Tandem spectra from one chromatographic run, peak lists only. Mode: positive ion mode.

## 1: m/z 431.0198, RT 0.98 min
363.0327; 1000 / 394.9698; 128 / 412.9804; 65

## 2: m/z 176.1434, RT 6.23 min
97.0077; 54 / 106.9919; 53 / 125.0025; 273 / 133.0886; 14 / 135.0440; 14 / 158.0027; 22 / 176.1433; 1000

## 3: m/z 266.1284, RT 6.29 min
65.0724; 19 / 102.0989; 19 / 119.0005; 16 / 161.9167; 19 / 195.0917; 284 / 199.9407; 19 / 220.9114; 19 / 230.1535; 79 / 234.7624; 22 / 248.1641; 126 / 248.2014; 64 / 251.9345; 19 / 266.1285; 1000

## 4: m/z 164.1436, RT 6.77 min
82.0137; 144 / 100.0243; 1000 / 118.0348; 824 / 123.0403; 54 / 141.0509; 43 / 164.1433; 648

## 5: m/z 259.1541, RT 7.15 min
55.0545; 191 / 57.0338; 195 / 67.0544; 111 / 69.0338; 56 / 69.0701; 61 / 74.9644; 44 / 79.0543; 64 / 81.0700; 86 / 82.9035; 42 / 83.0855; 297 / 93.0701; 51 / 96.8982; 42 / 97.1012; 961 / 107.0854; 388 / 121.1012; 245 / 125.0960; 1000 / 135.0804; 235 / 139.1118; 182 / 153.0912; 206 / 157.1217; 60 / 189.1122; 419 / 190.8200; 42 / 203.1278; 396 / 241.1374; 44 / 259.1559; 603

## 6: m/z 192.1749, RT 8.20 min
82.0137; 10 / 86.9925; 16 / 100.0243; 43 / 105.0033; 29 / 106.0650; 16 / 110.0087; 21 / 118.0349; 32 / 119.0490; 9 / 123.0137; 11 / 128.0192; 222 / 146.0298; 119 / 149.1199; 20 / 151.0352; 14 / 192.1747; 1000

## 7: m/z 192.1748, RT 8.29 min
86.9926; 40 / 100.0243; 91 / 105.0032; 76 / 110.0087; 34 / 118.0349; 68 / 123.0137; 24 / 128.0192; 524 / 146.0298; 264 / 151.0352; 36 / 192.1747; 1000

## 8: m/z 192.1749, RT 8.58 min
82.0137; 33 / 86.9927; 39 / 100.0243; 123 / 105.0032; 86 / 110.0088; 59 / 118.0348; 100 / 118.9839; 27 / 119.0492; 38 / 123.0138; 30 / 128.0192; 646 / 146.0298; 312 / 151.0352; 65 / 192.1748; 1000

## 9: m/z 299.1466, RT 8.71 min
56.0499; 76 / 58.0369; 50 / 58.0655; 111 / 59.9346; 54 / 72.0810; 64 / 82.8789; 65 / 93.0502; 69 / 94.9085; 62 / 109.1012; 63 / 134.1152; 64 / 213.1420; 136 / 244.9719; 66 / 281.1386; 79 / 299.1461; 1000

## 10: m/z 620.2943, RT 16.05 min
161.0298; 65 / 171.0502; 71 / 175.0451; 116 / 185.0296; 92 / 192.2236; 65 / 201.0610; 260 / 230.9811; 78 / 239.0075; 75 / 241.0552; 103 / 248.9915; 245 / 267.0028; 258 / 281.0177; 290 / 305.0173; 72 / 323.0288; 73 / 333.2487; 703 / 341.0383; 620 / 359.0494; 119 / 371.2644; 260 / 380.9163; 73 / 383.2644; 264 / 413.2789; 68 / 422.6800; 67 / 439.2918; 97 / 477.2348; 73 / 519.2471; 131 / 561.2561; 73 / 579.2679; 1000 / 597.2787; 417

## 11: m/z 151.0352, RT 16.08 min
68.9521; 54 / 77.9987; 114 / 87.0040; 1000 / 96.0093; 112 / 100.0243; 162 / 105.0033; 147 / 110.0200; 56 / 113.9637; 87 / 118.0349; 117 / 123.0138; 49 / 128.0193; 285 / 131.9743; 80 / 146.0298; 129

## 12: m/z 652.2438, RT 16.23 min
112.9822; 48 / 133.0862; 42 / 164.9846; 79 / 198.9687; 296 / 206.9955; 45 / 218.9950; 42 / 233.0109; 172 / 262.9308; 220 / 270.9574; 149 / 272.9817; 45 / 273.0069; 56 / 280.9413; 190 / 298.9518; 277 / 312.9675; 74 / 313.2736; 1000 / 329.1775; 181 / 336.9677; 227 / 354.9792; 52 / 372.9884; 709 / 385.2042; 83 / 602.4361; 46 / 611.2175; 484

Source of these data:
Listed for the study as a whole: Synechococcus, environmental samples
Mass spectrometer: Q Exactive
Study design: Interlaboratory comparison of LC-MS/MS profiling of marine dissolved organic matter and algal extracts. Samples from one lab were run in positive mode with replicate injections.
Preparation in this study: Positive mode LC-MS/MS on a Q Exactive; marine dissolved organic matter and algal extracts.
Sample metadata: method: positive mode MS/MS, Q Exactive
Dataset: DOM Interlab-LCMS 2021 - lab22
Tags: interlab study, DOM
